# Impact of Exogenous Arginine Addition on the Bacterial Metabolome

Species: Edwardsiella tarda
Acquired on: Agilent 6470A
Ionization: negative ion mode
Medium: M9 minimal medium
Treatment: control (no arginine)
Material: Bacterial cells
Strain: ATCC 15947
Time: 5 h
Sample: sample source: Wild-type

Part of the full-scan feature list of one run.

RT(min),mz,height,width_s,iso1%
0.57,546.6880,1.3e6,4,-
0.57,350.8570,1.3e6,4,-
0.57,237.0610,1.1e6,11,-
0.57,570.7126,1.0e6,2,-
0.57,362.7834,1.0e6,3,-
0.57,334.8796,9.5e5,44,-
0.57,146.9707,8.8e5,4,-
0.57,466.7938,8.4e5,4,-
0.57,319.8769,6.6e5,5,-
0.57,484.7690,6.1e5,5,-
0.57,296.8386,6.1e5,8,-
0.57,487.7668,6.0e5,5,-
0.57,190.1412,5.8e5,7,-
0.57,545.6898,5.7e5,4,-
0.57,278.8730,5.5e5,3,-
0.57,766.6426,5.4e5,3,-
0.57,191.7194,5.2e5,7,-
0.57,106.9423,2.1e6,13,-
0.57,469.7804,1.9e6,4,44
0.57,455.7858,1.5e6,5,-
0.57,342.8509,1.2e6,3,-
0.57,488.7655,8.8e5,5,-
0.57,121.9498,7.9e5,10,-
0.57,534.8031,7.1e5,2,-
0.57,464.8202,6.7e5,3,-
0.57,148.9415,6.2e5,8,-
0.57,267.0717,6.0e5,9,-
0.57,457.7822,5.4e5,3,-
0.57,295.0664,5.1e5,4,-
0.57,472.7591,2.1e6,8,-
0.57,190.9743,1.7e6,2,-
0.57,187.9410,1.4e6,43,-
0.57,325.8325,1.2e6,11,-
0.57,252.8290,7.2e5,9,-
0.57,437.2300,6.7e5,4,-
0.57,212.9152,5.5e5,11,-
0.57,308.7603,5.3e5,3,-
0.57,626.7013,4.9e5,4,-
0.58,486.7651,3.4e6,5,-
0.58,190.8772,1.8e6,2,-
